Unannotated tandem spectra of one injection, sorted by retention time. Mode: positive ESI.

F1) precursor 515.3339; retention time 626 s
119.0886 16
123.1214 13
143.0890 11
145.1052 100
146.1081 10
147.1217 13
197.1362 13
211.1522 15
220.0850 9
234.1000 95
235.1026 19
245.0950 28
246.0977 9
248.1150 75
249.1194 15
252.1453 28
264.1238 19
267.2159 28
298.1333 13
313.1563 9
500.3091 93
501.3124 36

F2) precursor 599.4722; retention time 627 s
255.2381 2
276.1413 2
309.2891 3
437.2493 2
558.0294 2
569.4076 2
596.4292 2
596.9265 3
597.4116 2
597.4553 5
597.9133 2
599.4711 100

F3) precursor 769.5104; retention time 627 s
133.0903 9
164.0117 6
177.1205 4
184.0781 38
195.0087 18
309.2869 29
310.2876 9
397.2545 5
575.5128 4
597.4917 4
627.5445 36
628.5489 21
629.5582 11
631.5815 11
632.5803 4
633.5327 7
758.5125 5
759.0204 7
766.5195 8
767.4977 10
767.5795 16
769.5124 100

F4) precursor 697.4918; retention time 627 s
109.1055 10
263.2437 11
264.2736 15
266.2914 7
307.2694 17
309.2856 100
310.2882 21
311.2955 9
337.2814 35
338.2841 8
339.2976 10
365.1140 9
575.5136 14
597.5015 16
598.4998 11
599.5151 68
600.5217 25
601.5247 22
685.4233 7
694.4576 67
695.4703 40
695.9679 8

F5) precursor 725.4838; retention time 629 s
117.0925 4
133.0899 5
146.9846 14
184.0773 14
309.2865 24
310.2888 5
337.2828 19
339.2988 10
363.2975 4
375.2430 4
397.2480 8
419.2601 4
523.4858 7
545.4617 7
589.5324 16
669.4643 10
715.5056 5
721.9871 5
722.4946 9
723.4817 9
723.9766 4
725.4836 100

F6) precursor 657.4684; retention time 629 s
309.2846 13
310.2924 4
353.2175 2
355.2965 4
377.2723 3
437.3730 3
521.4636 3
654.4366 9
654.9534 5
655.4539 37
655.9536 8
657.4676 100

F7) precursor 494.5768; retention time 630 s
214.1279 2
227.1325 3
241.1528 2
256.1802 4
270.3251 2
308.2162 2
482.3530 27
483.3568 11
492.5222 1
492.5658 2
494.5777 100

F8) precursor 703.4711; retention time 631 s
184.0779 100
185.0798 5
701.4942 15
703.4719 16

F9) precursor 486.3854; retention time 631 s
121.1004 8
135.1219 11
145.1004 8
150.0965 8
164.1112 12
174.0949 9
177.1673 7
187.1505 7
202.1309 8
214.1282 27
227.1323 9
228.1423 20
242.1568 8
244.1769 12
268.1749 8
270.1911 60
271.1965 14
296.2053 8
308.2075 7
470.3568 27
471.3535 15
486.3862 100

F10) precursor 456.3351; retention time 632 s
119.0890 9
121.1039 9
133.1046 7
147.1198 21
148.1251 8
159.1215 6
161.1371 6
209.1272 9
224.1478 12
226.1243 7
237.1200 100
238.1253 32
240.1457 22
250.1268 5
252.1439 86
253.1469 13
294.1910 7
306.1927 6
426.2889 8
453.5315 17
454.5361 6
456.3369 14

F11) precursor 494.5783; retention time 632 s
256.1739 2
270.3202 3
482.3524 23
483.3550 8
492.5442 2
494.5764 100

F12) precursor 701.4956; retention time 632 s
184.0782 100
309.2877 8
337.2823 4
698.4719 7
698.9738 3
699.4818 14
699.9827 4
701.4967 37

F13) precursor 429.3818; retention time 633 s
95.0885 7
107.0906 4
145.1065 6
149.0990 14
163.1144 19
165.0957 100
166.0952 6
175.1173 7
177.0951 17
178.0970 5
191.1120 14
201.1298 6
203.1500 5
205.1256 17
219.1444 5
233.1590 9
247.1764 8
303.2358 5
427.3525 13

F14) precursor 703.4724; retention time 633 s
184.0780 100
185.0801 5
309.2838 3
701.4945 18
703.4700 15

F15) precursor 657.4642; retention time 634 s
133.0901 2
309.2858 12
310.2931 5
311.2912 2
355.2914 5
356.3013 3
375.2495 3
377.2722 3
437.3758 3
521.4722 4
654.4401 13
654.9492 7
655.4523 37
655.9446 5
657.4674 100

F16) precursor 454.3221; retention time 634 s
105.0718 5
119.0880 7
133.1092 5
147.1205 25
161.1377 7
187.0411 8
202.1283 6
203.1832 7
224.1472 9
237.1207 85
238.1235 19
252.1444 100
253.1465 15
452.5292 87

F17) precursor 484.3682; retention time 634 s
119.0886 11
121.1038 10
133.1052 19
150.0954 22
175.1534 10
188.1114 11
202.1260 10
268.1757 20
280.1761 26
292.1772 12
294.1917 67
295.1930 17
308.2077 14
334.2255 10
346.2260 11
347.2300 10
348.2419 18
360.2398 12
362.2556 11
468.3362 12
481.2721 12
484.3667 100

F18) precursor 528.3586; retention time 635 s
135.1207 4
236.1467 4
250.1271 7
252.1439 6
264.1442 100
265.1476 19
282.1556 5
338.1818 14
339.1844 3
525.2965 4
525.3865 4

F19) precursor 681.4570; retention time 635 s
95.0888 4
133.0915 5
175.1403 3
297.2927 3
309.2823 21
310.2897 7
353.2257 3
375.2376 4
485.3582 3
519.4501 3
677.4584 3
677.9614 8
678.4672 8
678.9509 3
678.9836 3
679.2169 3
679.4495 10
679.9537 2
681.4562 100

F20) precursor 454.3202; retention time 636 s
95.0885 4
105.0726 4
119.0882 8
121.1043 5
123.1201 5
133.1042 7
147.1208 21
148.1253 3
161.1363 5
203.1842 6
209.1247 10
224.1492 4
237.1203 100
238.1240 18
252.1438 89
253.1466 19
452.5303 7

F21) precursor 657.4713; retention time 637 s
133.0909 2
309.2833 13
310.2640 2
310.2921 3
355.2874 2
375.2313 2
521.4617 4
654.4478 12
654.9462 5
655.4539 37
655.9578 5
657.4701 100

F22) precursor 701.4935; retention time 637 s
184.0777 100
309.2889 6
337.2814 6
339.2977 4
600.5157 4
601.5204 3
698.4677 8
699.4785 26
699.9807 5
701.4934 56

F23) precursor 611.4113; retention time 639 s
157.1039 5
197.1358 6
203.0551 5
228.1051 12
254.1234 100
255.1258 12
256.1343 7
269.1481 10
270.1579 8
309.2879 38
310.2885 11
522.3468 26
523.3583 7
596.3869 12
597.3954 10
608.9389 5
609.4089 13
609.9016 5

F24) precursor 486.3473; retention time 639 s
177.1677 6
249.1210 3
250.1285 3
251.1356 8
252.1441 100
253.1478 20
264.1443 94
265.1481 20
266.1596 17
267.1627 4
296.1709 40
297.1745 8

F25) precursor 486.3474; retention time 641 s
251.1353 9
252.1435 100
253.1473 19
264.1437 86
265.1474 20
266.1594 18
267.1621 5
296.1705 38
297.1743 9
484.3685 5

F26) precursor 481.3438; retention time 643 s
252.1431 35
264.1443 33
266.1608 5
268.1755 6
294.1924 5
296.1706 13
330.1919 8
331.1931 3
342.1944 3
343.2000 9
344.2107 6
345.2135 4
358.2231 7
466.3206 100
467.3237 42
468.3279 7
481.3474 8

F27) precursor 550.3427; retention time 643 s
262.2587 5
309.2854 8
448.2730 100
449.2744 39
450.2731 8
454.3159 6
466.2822 4
494.0139 9
550.3417 28

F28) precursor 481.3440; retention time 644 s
252.1440 7
264.1435 7
268.1745 4
278.1590 3
292.1773 4
294.1920 4
328.1770 3
330.1921 9
342.1930 3
343.1990 10
344.2073 7
345.2143 4
358.2239 5
410.2580 3
466.3206 100
467.3236 39
468.3273 6
481.3478 5

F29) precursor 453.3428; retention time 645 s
187.0405 100
188.0418 13
453.3414 9

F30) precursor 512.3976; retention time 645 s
214.1273 7
215.1371 6
226.1260 4
227.1363 17
228.1430 4
230.1589 5
242.1590 11
243.1639 7
244.1763 3
254.1567 10
268.1733 9
270.1927 5
280.1820 4
296.2089 5
308.2108 4
322.2264 4
336.2484 3
496.3687 100
497.3710 39
498.3701 7
509.5966 5
512.3989 40

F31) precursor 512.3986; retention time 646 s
131.0855 4
133.1068 4
145.1019 4
214.1241 6
215.1351 5
227.1377 15
228.1424 5
230.1593 5
242.1590 14
254.1616 4
256.1717 4
268.1746 9
270.1930 4
296.2035 5
308.2065 7
322.2245 7
323.2221 5
496.3667 100
497.3727 36
498.3756 11
510.5682 6
512.3997 42

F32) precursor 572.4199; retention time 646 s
230.1616 9
267.1678 17
268.1731 5
282.1912 100
283.1950 19
356.2303 12
498.3855 12
499.3851 4
556.3884 49
557.3909 17
558.4016 5
569.3216 5
569.4122 36
570.4153 14
572.4180 15

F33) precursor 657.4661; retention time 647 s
654.4428 14
654.9471 6
655.4498 51
655.9553 18
657.4672 100

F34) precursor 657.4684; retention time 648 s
311.2998 3
654.4486 9
654.9493 7
655.4521 51
655.9576 23
657.4676 100

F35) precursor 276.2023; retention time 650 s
147.0680 5
150.0939 5
176.1080 11
189.1209 6
190.1275 7
202.1269 6
218.1599 100
219.1593 13
274.2767 6
276.2048 5

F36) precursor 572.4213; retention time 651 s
230.1611 4
267.1684 18
268.1720 3
282.1919 100
283.1951 24
306.1935 3
356.2302 7
498.3825 14
499.3884 5
516.3946 3
556.3918 40
557.3939 14
569.4119 10
570.4183 5
572.4222 10

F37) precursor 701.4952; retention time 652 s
125.0065 3
184.0778 72
227.2061 3
230.1635 2
309.2867 6
310.2869 4
311.2917 3
337.2815 3
338.2867 2
365.1092 3
600.5232 5
601.5204 4
698.4760 14
698.9978 12
699.4781 57
699.8063 2
699.9812 19
701.4952 100

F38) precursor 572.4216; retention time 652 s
230.1611 4
267.1681 18
268.1721 3
282.1919 100
283.1952 20
356.2303 4
498.3834 12
499.3905 5
556.3903 37
557.3924 14
558.3945 3
569.4135 11
570.4166 6
572.4229 10

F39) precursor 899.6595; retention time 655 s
175.1378 1
199.1743 3
200.1750 1
227.2073 1
253.2208 4
254.2254 3
255.2391 5
256.2431 2
281.2550 1
309.2851 5
310.2926 2
399.2213 1
447.3025 1
679.4719 1
840.1943 1
840.5327 1
840.8719 1
841.2224 1
895.7166 2
896.7026 2
897.6616 1
899.6613 100

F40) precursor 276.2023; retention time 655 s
148.0763 4
174.0977 6
175.1047 4
176.1106 6
178.1261 6
188.1127 9
190.1285 14
202.1220 8
218.1591 100
219.1606 20
274.2769 12

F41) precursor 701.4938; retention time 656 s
184.0768 46
203.0597 2
242.1584 2
255.2382 2
283.2673 2
307.2679 2
309.2837 2
310.2845 2
311.2877 2
337.2870 2
339.2897 2
365.1349 2
600.5161 2
601.5267 3
603.5513 2
683.4486 2
698.4710 8
698.9730 5
699.4780 51
699.5556 3
699.9846 21
701.4960 100

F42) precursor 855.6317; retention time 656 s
199.1724 1
227.2056 1
228.2110 1
253.2209 3
254.2274 1
255.2375 2
256.2408 1
281.2549 2
282.2524 1
283.0260 1
309.2859 2
310.2859 2
796.1790 2
796.5117 2
796.8438 1
797.1747 1
851.6884 1
852.5689 1
852.6874 1
853.5875 1
853.6444 1
855.6344 100

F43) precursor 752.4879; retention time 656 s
89.0613 6
133.0881 7
263.2366 4
307.2698 18
308.2773 3
309.1958 4
309.2856 46
310.2924 13
481.2700 5
525.2946 6
569.3163 3
613.3683 5
737.4713 4
749.0008 5
749.5354 12
750.0010 4
750.0408 5
750.5128 16
750.5761 5
750.8470 15
752.4843 100

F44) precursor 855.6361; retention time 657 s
199.1733 2
200.1807 1
253.2226 2
254.2246 1
255.2369 4
256.2419 1
283.0240 2
307.2700 1
309.2860 4
310.2868 2
384.1977 1
399.2166 1
575.5203 1
685.5530 1
796.1776 1
796.5150 2
796.8384 2
851.6776 1
852.5644 1
852.6791 1
853.5979 1
855.6347 100

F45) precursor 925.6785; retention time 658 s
117.0942 1
157.1055 1
175.1364 1
227.2085 3
228.2112 1
253.2226 5
254.2241 2
255.2377 2
281.2531 5
282.2570 3
283.2668 1
307.2698 3
308.2732 2
309.2831 4
321.2529 1
325.2801 1
810.8476 1
921.6357 1
921.7169 2
922.6441 1
922.7427 1
925.6777 100

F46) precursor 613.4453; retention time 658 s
333.2496 2
428.3784 2
596.3699 3
609.7639 6
610.0945 17
610.4285 13
610.7641 4
610.9203 2
611.1107 2
611.3480 3
611.4240 35
611.9214 5
613.4407 100

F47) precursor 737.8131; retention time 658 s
133.0896 9
184.0795 26
227.2065 24
245.2318 7
255.2366 27
283.2660 10
307.2680 30
309.2856 79
310.2919 13
437.2444 7
481.2759 7
526.3978 7
569.3229 9
599.5118 15
613.3586 7
734.4925 8
734.9971 11
735.4886 18
735.5629 17
736.0001 5
736.1683 7
737.8115 100

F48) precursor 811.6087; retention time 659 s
184.0791 2
199.1746 1
200.1772 1
227.2080 1
253.2252 2
254.2261 1
255.2373 2
256.2375 1
281.2548 1
282.2614 1
309.2865 2
310.2914 1
752.1533 1
752.4930 1
752.8167 1
753.1490 1
808.6099 1
808.6543 1
809.5490 1
809.6122 1
810.0392 1
811.6079 100

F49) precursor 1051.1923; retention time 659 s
89.0632 3
133.0899 6
177.1169 3
283.2717 2
289.2581 2
307.2700 28
308.2733 7
309.2859 39
310.2909 9
353.3109 2
393.2153 2
481.2714 2
525.2991 2
569.3273 2
963.1428 3
971.6373 3
972.1322 4
972.6389 2
1048.2085 4
1048.7098 5
1049.2151 3
1051.1917 100

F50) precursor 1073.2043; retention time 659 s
89.0626 2
133.0897 5
177.1164 3
263.2402 2
305.1645 2
307.2712 26
308.2744 4
309.2859 40
310.2890 9
311.2912 2
351.2977 2
525.2985 3
985.1424 5
985.6513 5
986.1461 2
993.6531 4
994.1550 4
994.6561 2
1070.2227 4
1070.7233 5
1071.2294 4
1073.2041 100

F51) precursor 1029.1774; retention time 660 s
89.0639 1
133.0900 7
177.1159 3
289.2610 1
307.2697 21
308.2759 6
309.2863 33
310.2913 7
311.2890 2
331.1831 1
437.2461 1
481.2744 2
525.2982 2
569.3375 2
949.6214 2
950.1282 3
950.6317 1
1006.6564 1
1026.2035 3
1026.7026 4
1027.2042 4
1029.1769 100

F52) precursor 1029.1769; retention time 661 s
133.0895 5
177.1158 2
283.2712 1
307.2704 20
308.2735 4
309.2859 32
310.2904 9
353.3162 1
393.2179 1
437.2455 1
525.3034 2
569.3224 2
941.1224 2
941.6257 2
949.6241 2
950.1282 2
950.6387 2
1006.6646 1
1026.1943 3
1026.7043 5
1027.1995 4
1029.1779 100

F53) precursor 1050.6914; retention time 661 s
89.0623 2
133.0894 6
177.1154 3
307.2712 24
308.2744 7
309.2860 35
310.2895 9
525.3015 3
569.3356 2
611.4257 2
613.3606 2
962.6340 4
963.1350 9
963.6344 5
964.1313 2
971.6471 4
972.1420 3
972.6380 2
1040.2043 2
1048.2074 5
1048.7178 6
1050.6903 100

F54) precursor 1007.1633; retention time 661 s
133.0909 6
177.1146 1
283.2702 1
289.2570 1
307.2707 22
308.2757 6
309.2861 29
310.2891 8
311.2881 2
393.2194 2
437.2453 1
525.3004 1
569.3312 2
927.6135 2
928.1311 2
928.6165 1
984.6519 1
985.1498 1
1004.1827 3
1004.6888 4
1005.1860 2
1007.1633 100

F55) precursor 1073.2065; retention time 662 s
89.0629 3
133.0880 7
177.1153 3
307.2700 20
308.2779 4
309.2864 36
310.2869 7
481.2682 3
569.3239 4
984.6468 6
985.1511 26
985.6539 20
986.1565 9
986.6541 4
993.6535 4
994.1516 6
994.6620 3
1006.6571 3
1070.2256 4
1070.7142 5
1071.2334 5
1073.2052 100

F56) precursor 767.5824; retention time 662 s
117.0965 1
175.1397 1
184.0779 1
199.1766 1
255.2399 1
256.2428 1
262.2597 2
263.2656 1
281.2520 1
307.2670 1
309.2868 3
310.2863 1
341.3153 1
572.5522 1
627.5538 2
628.5531 1
764.5275 1
765.0167 1
765.5209 5
765.8585 1
766.0203 4
767.5812 100

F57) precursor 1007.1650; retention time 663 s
89.0634 3
133.0904 4
177.1170 2
263.2432 1
307.2711 17
308.2753 4
309.2862 27
310.2898 6
349.1908 1
437.2450 1
481.2778 1
525.3024 2
569.3276 2
613.3563 1
919.1074 2
919.6100 1
927.6113 3
928.1074 2
1004.1862 3
1004.6889 4
1005.1908 2
1007.1629 100

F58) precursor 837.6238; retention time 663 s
115.0780 1
133.0922 1
227.2066 3
228.2101 1
253.2221 1
269.2539 1
281.2528 1
282.2593 1
307.2706 1
308.2730 1
309.2785 1
310.2898 1
781.8442 1
782.1543 1
782.5112 1
833.5889 1
834.5812 3
834.6906 1
835.5569 2
835.6136 1
836.0654 1
837.6247 100

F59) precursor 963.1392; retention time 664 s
89.0635 1
109.1053 1
133.0894 4
177.1158 3
263.2437 2
265.2588 1
307.2715 21
308.2722 4
309.2868 30
310.2901 6
311.2929 2
437.2441 1
481.2757 1
525.2980 2
875.0873 1
883.5833 1
959.6981 1
960.1584 3
960.6648 4
961.1599 2
961.6339 2
963.1391 100

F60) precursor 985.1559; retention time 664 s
89.0640 1
133.0894 3
177.1159 2
263.2423 1
307.2715 15
308.2723 2
309.2866 26
310.2897 6
481.2735 1
525.3010 2
897.6044 1
905.5962 2
906.1094 1
919.1097 1
962.6323 1
981.7371 2
982.1700 2
982.6725 3
982.7421 2
983.1705 2
983.6500 1
985.1519 100

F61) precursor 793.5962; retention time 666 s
195.0099 1
227.2089 1
253.2244 1
254.2269 1
255.2366 1
281.2529 1
282.2603 1
283.2651 1
307.2707 2
308.2739 1
309.2826 1
789.5485 2
790.0401 1
790.5528 5
791.0301 1
791.5547 3
792.0229 1
793.5984 100

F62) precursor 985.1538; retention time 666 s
133.0877 4
177.1194 3
307.2704 17
308.2774 5
309.2870 27
310.2915 6
481.2758 2
525.3008 2
569.3294 2
569.4152 2
897.1007 5
897.5977 8
898.1063 2
906.1050 3
918.6046 2
919.1122 2
962.6392 2
981.7455 2
982.6711 2
982.7564 2
983.1764 2
985.1511 100

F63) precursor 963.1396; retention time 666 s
89.0609 1
133.0907 2
151.1513 1
177.1187 1
287.1579 1
307.2710 15
308.2749 3
309.2877 21
310.2922 4
525.2983 2
569.3323 2
875.0863 1
875.5901 2
883.5803 1
884.5905 1
896.5947 1
897.5966 1
940.6211 1
941.1264 1
960.1580 2
960.6622 2
963.1376 100

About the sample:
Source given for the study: food metagenome
Acquired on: maXis
Method: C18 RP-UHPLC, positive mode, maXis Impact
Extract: ethanol
Project: GFOP - Food - Plate8 normalLQ
MassIVE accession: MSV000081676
